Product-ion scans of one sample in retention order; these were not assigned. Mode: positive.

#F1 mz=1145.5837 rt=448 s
230.1128 [3] | 244.1246 [3] | 274.0919 [3] | 296.1692 [3] | 344.1847 [8] | 472.2371 [3] | 539.2849 [7] | 540.1768 [5] | 540.2946 [6] | 541.1816 [3]
583.3196 [9] | 584.3438 [3] | 652.3638 [4] | 696.2181 [3] | 780.4158 [3] | 783.3265 [3] | 1047.5045 [3] | 1145.5868 [100]

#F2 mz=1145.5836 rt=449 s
215.1423 [3] | 229.1558 [2] | 244.1333 [2] | 245.1201 [2] | 295.1606 [4] | 332.1488 [4] | 344.1805 [5] | 539.2861 [4] | 540.1871 [2] | 583.3179 [2]
652.3738 [3] | 653.3699 [3] | 654.3855 [3] | 701.3071 [2] | 819.3102 [2] | 1047.5092 [4] | 1128.5145 [2] | 1145.5847 [100]

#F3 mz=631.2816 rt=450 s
102.0518 [42] | 132.1024 [28] | 147.0764 [16] | 197.1264 [44] | 214.1060 [100] | 229.1513 [35] | 230.1087 [17] | 241.0806 [38] | 242.0986 [33] | 243.1308 [86]
244.1273 [27] | 245.1307 [11] | 258.1050 [12] | 259.0919 [17] | 343.1445 [11] | 356.1695 [11] | 371.1458 [30] | 400.1601 [14]

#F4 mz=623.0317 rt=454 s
289.9404 [6] | 290.9286 [5] | 329.9582 [5] | 331.9541 [10] | 351.9602 [9] | 353.9548 [5] | 373.9630 [4] | 393.9705 [22] | 413.9751 [15] | 415.9714 [14]
455.9882 [21] | 457.9807 [6] | 475.9941 [22] | 477.9898 [36] | 540.0051 [100] | 541.0081 [12] | 558.0156 [33] | 623.0311 [93]

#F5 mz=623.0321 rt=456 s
287.9475 [4] | 289.9446 [5] | 329.9571 [5] | 331.9530 [11] | 351.9591 [9] | 353.9552 [5] | 393.9711 [23] | 413.9763 [13] | 415.9738 [13] | 455.9873 [17]
457.9832 [5] | 475.9935 [21] | 477.9899 [37] | 540.0065 [100] | 541.0077 [13] | 558.0167 [33] | 559.0210 [5] | 623.0322 [91]

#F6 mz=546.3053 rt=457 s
107.0861 [14] | 119.0847 [100] | 120.0853 [19] | 129.0614 [8] | 132.1003 [17] | 133.0651 [8] | 135.0808 [31] | 136.0829 [10] | 170.0583 [8] | 211.1101 [7]
229.1580 [14] | 233.1279 [10] | 244.0901 [8] | 244.1249 [10] | 245.1205 [8] | 281.1419 [7] | 343.1604 [7] | 454.1936 [10]

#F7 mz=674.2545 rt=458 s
148.0603 [5] | 157.0964 [14] | 183.1482 [6] | 185.0908 [34] | 215.1382 [7] | 217.0812 [10] | 229.1511 [10] | 230.1184 [8] | 235.0917 [23] | 236.0973 [7]
245.1155 [7] | 260.1084 [6] | 314.1358 [8] | 332.1451 [100] | 333.1474 [16] | 334.1432 [7] | 341.1706 [6] | 438.1911 [6]

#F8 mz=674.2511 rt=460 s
102.0585 [5] | 157.0972 [9] | 185.0928 [37] | 199.0685 [4] | 215.1360 [5] | 217.0825 [5] | 229.1552 [12] | 230.1550 [4] | 235.0935 [34] | 244.1293 [13]
256.1314 [4] | 269.1559 [4] | 295.1686 [5] | 308.1352 [4] | 314.1360 [10] | 332.1459 [100] | 333.1441 [16] | 334.1494 [6]

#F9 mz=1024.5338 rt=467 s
244.1220 [16] | 245.1128 [37] | 295.1661 [62] | 314.1869 [22] | 355.1603 [41] | 356.1485 [14] | 373.1720 [20] | 392.2167 [59] | 393.2155 [20] | 455.2632 [16]
511.2917 [27] | 512.2885 [13] | 539.2862 [100] | 540.2872 [41] | 583.3245 [42] | 584.3298 [13] | 652.3690 [43] | 653.3774 [18]

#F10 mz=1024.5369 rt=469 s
245.1127 [65] | 295.1633 [100] | 314.1822 [21] | 355.1554 [16] | 373.1765 [18] | 392.2169 [82] | 393.2180 [15] | 455.2655 [16] | 511.2859 [38] | 512.2906 [16]
539.2852 [64] | 540.2907 [42] | 583.3223 [45] | 584.3306 [18] | 652.3696 [70] | 653.3728 [21] | 780.4231 [23] | 781.4200 [14]

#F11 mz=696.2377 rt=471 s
136.0789 [11] | 187.0709 [9] | 215.1409 [10] | 226.1218 [8] | 229.1572 [18] | 244.1266 [17] | 245.1264 [13] | 271.1444 [9] | 306.1371 [11] | 324.1549 [12]
331.1228 [8] | 356.1461 [8] | 453.1893 [28] | 454.2038 [14] | 463.1802 [8] | 567.1956 [20] | 622.0317 [38] | 696.2377 [100]

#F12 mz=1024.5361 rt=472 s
245.1146 [62] | 295.1649 [100] | 296.1689 [16] | 314.1878 [19] | 355.1620 [19] | 356.1479 [17] | 373.1703 [27] | 392.2185 [82] | 393.2225 [19] | 455.2685 [17]
511.2926 [41] | 512.2930 [21] | 539.2856 [99] | 540.2936 [41] | 583.3265 [51] | 584.3340 [17] | 652.3698 [71] | 653.3732 [28]

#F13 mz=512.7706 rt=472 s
169.1319 [11] | 181.0992 [12] | 186.1142 [9] | 199.1017 [10] | 209.0951 [10] | 216.0285 [9] | 217.1327 [18] | 229.1472 [15] | 242.1477 [12] | 243.1358 [9]
245.1125 [100] | 246.1214 [15] | 295.1611 [25] | 306.1479 [9] | 342.1862 [17] | 358.2178 [14] | 411.2344 [10] | 455.2674 [22]

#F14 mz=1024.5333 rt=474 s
245.1120 [46] | 295.1646 [64] | 296.1716 [19] | 314.1852 [15] | 355.1596 [24] | 356.1443 [14] | 373.1694 [21] | 392.2155 [71] | 455.2628 [18] | 511.2888 [33]
512.2954 [14] | 539.2861 [100] | 540.2930 [26] | 583.3218 [53] | 584.3221 [18] | 652.3707 [65] | 653.3710 [28] | 780.4230 [21]

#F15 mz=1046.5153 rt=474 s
155.0697 [2] | 229.1523 [2] | 244.1364 [3] | 245.1110 [4] | 308.2007 [2] | 340.1582 [2] | 344.1884 [2] | 395.1772 [2] | 487.2060 [2] | 527.2888 [2]
554.2408 [2] | 583.3240 [2] | 646.3606 [2] | 653.2513 [2] | 677.2601 [2] | 696.2285 [2] | 798.3762 [2] | 1046.5171 [100]

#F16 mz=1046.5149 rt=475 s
215.1378 [2] | 217.1164 [2] | 229.1514 [3] | 244.1267 [3] | 245.1083 [2] | 332.1372 [2] | 344.1826 [2] | 374.1690 [1] | 392.2194 [2] | 441.2410 [1]
455.2650 [2] | 539.2850 [2] | 540.2394 [2] | 583.3193 [3] | 602.3131 [1] | 653.3749 [1] | 697.2510 [1] | 1046.5105 [100]

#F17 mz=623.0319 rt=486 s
289.9439 [6] | 329.9590 [4] | 331.9537 [10] | 333.9522 [4] | 351.9588 [9] | 393.9701 [24] | 413.9775 [16] | 415.9711 [14] | 455.9872 [17] | 457.9791 [6]
475.9921 [20] | 477.9879 [41] | 478.9863 [4] | 540.0049 [97] | 541.0084 [11] | 558.0159 [31] | 559.0207 [4] | 623.0304 [100]

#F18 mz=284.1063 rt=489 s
96.0862 [5] | 134.9884 [4] | 140.0473 [8] | 151.0485 [5] | 167.0610 [42] | 170.0885 [5] | 173.0687 [4] | 185.0701 [100] | 186.0742 [13] | 195.0540 [4]
209.0912 [6] | 210.1275 [4] | 213.0659 [21] | 223.1441 [5] | 226.1077 [4] | 238.0963 [29] | 240.1208 [4] | 243.0940 [5]

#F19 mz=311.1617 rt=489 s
134.0536 [3] | 140.0469 [4] | 152.0672 [10] | 163.0894 [4] | 167.0613 [22] | 168.0681 [7] | 178.1188 [5] | 180.0650 [9] | 185.0701 [100] | 186.0746 [12]
190.0771 [3] | 213.0649 [15] | 220.1417 [4] | 221.1654 [4] | 235.1438 [4] | 243.0775 [3] | 265.1541 [13] | 266.1543 [9]

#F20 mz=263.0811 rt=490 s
107.0486 [4] | 109.0624 [3] | 118.0637 [6] | 119.0496 [6] | 136.0747 [35] | 136.1105 [3] | 137.0792 [4] | 140.0476 [5] | 147.0457 [4] | 156.0857 [3]
167.0597 [40] | 173.0989 [3] | 174.1113 [24] | 183.0917 [15] | 185.0713 [100] | 186.0729 [17] | 216.0323 [5] | 261.1386 [8]

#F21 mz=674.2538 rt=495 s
116.0703 [11] | 147.0767 [15] | 157.1027 [9] | 181.0656 [9] | 185.0924 [31] | 229.1535 [10] | 230.1075 [10] | 235.0892 [26] | 241.0825 [10] | 244.1295 [10]
245.1221 [12] | 314.1418 [15] | 319.1636 [12] | 326.1342 [9] | 332.1439 [100] | 333.1545 [11] | 401.1135 [8] | 426.1957 [10]

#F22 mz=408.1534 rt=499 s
130.0659 [9] | 132.1051 [6] | 169.0786 [6] | 170.0596 [100] | 171.0120 [7] | 171.0614 [6] | 172.0174 [5] | 184.0667 [6] | 203.1052 [5] | 214.0863 [5]
215.0792 [6] | 223.0900 [5] | 231.0512 [7] | 250.1245 [8] | 261.0493 [7] | 261.0982 [5] | 333.1951 [7] | 361.1284 [5]

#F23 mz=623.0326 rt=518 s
287.9492 [5] | 289.9432 [7] | 291.9366 [5] | 331.9530 [10] | 351.9584 [9] | 393.9703 [21] | 395.9652 [5] | 413.9777 [14] | 415.9720 [15] | 455.9862 [19]
457.9825 [7] | 475.9937 [20] | 477.9879 [35] | 540.0062 [100] | 541.0090 [8] | 558.0166 [31] | 559.0184 [5] | 623.0317 [100]

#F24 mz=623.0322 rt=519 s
269.9383 [6] | 289.9430 [5] | 291.9386 [7] | 331.9525 [12] | 333.9511 [5] | 351.9611 [10] | 373.9650 [7] | 393.9721 [28] | 413.9778 [16] | 415.9732 [15]
455.9870 [21] | 457.9833 [8] | 475.9921 [25] | 477.9887 [36] | 540.0056 [100] | 541.0079 [13] | 558.0173 [35] | 623.0325 [96]

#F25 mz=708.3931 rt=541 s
111.0811 [5] | 147.0750 [12] | 185.0948 [5] | 201.1200 [5] | 227.1053 [9] | 229.1534 [6] | 230.1171 [6] | 241.0849 [4] | 241.1445 [5] | 244.1287 [100]
245.1285 [12] | 252.0976 [4] | 269.1111 [5] | 339.0924 [6] | 366.2049 [9] | 382.1698 [5] | 531.2480 [5] | 706.3055 [6]

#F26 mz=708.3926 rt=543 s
147.0787 [11] | 227.1023 [8] | 229.1561 [7] | 231.1243 [7] | 241.1544 [8] | 244.1331 [100] | 245.1357 [16] | 246.1435 [6] | 261.1219 [7] | 270.2425 [9]
290.1534 [7] | 303.1096 [8] | 330.0934 [7] | 334.1748 [7] | 361.1118 [10] | 366.2030 [18] | 396.1126 [7] | 705.3344 [10]

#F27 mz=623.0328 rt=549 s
289.9424 [5] | 291.9385 [4] | 331.9536 [11] | 351.9612 [6] | 353.9561 [4] | 373.9638 [4] | 393.9716 [21] | 413.9767 [15] | 415.9720 [15] | 455.9859 [20]
457.9829 [7] | 475.9936 [23] | 477.9889 [41] | 478.9899 [5] | 540.0060 [100] | 541.0103 [12] | 558.0161 [35] | 623.0325 [95]

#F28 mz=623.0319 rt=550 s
269.9356 [5] | 289.9436 [7] | 331.9547 [12] | 351.9606 [10] | 353.9562 [6] | 393.9709 [21] | 395.9664 [5] | 413.9769 [15] | 415.9724 [14] | 455.9874 [18]
457.9866 [7] | 475.9944 [24] | 477.9903 [34] | 478.9904 [5] | 540.0069 [97] | 541.0090 [12] | 558.0172 [33] | 623.0328 [100]

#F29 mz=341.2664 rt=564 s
123.1135 [7] | 175.0544 [10] | 179.1236 [7] | 185.0703 [26] | 187.1197 [6] | 193.0988 [17] | 200.0956 [8] | 211.1072 [9] | 221.0493 [6] | 239.1241 [7]
249.0949 [9] | 253.0879 [6] | 280.2536 [6] | 294.1565 [7] | 311.1905 [6] | 323.1292 [6] | 339.1595 [9] | 341.2674 [100]

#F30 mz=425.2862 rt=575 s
163.0974 [2] | 187.1075 [2] | 189.1663 [2] | 191.0518 [1] | 201.1247 [2] | 208.0923 [2] | 209.0820 [2] | 215.1360 [2] | 222.1348 [2] | 224.1289 [3]
269.1130 [2] | 280.1211 [1] | 282.1855 [2] | 324.3239 [5] | 325.3217 [2] | 364.2355 [2] | 389.1254 [2] | 425.2881 [100]

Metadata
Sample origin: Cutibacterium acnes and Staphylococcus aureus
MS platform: maXis
Strain: KPA171202 and JE2
Treatment: coculture
Medium: BHI broth, anaerobic
Material: culture supernatant
Time: day 8
Extract: methanol-water (4:1)
Dataset: C.acnes and S.aureus BHI coculture
Keywords: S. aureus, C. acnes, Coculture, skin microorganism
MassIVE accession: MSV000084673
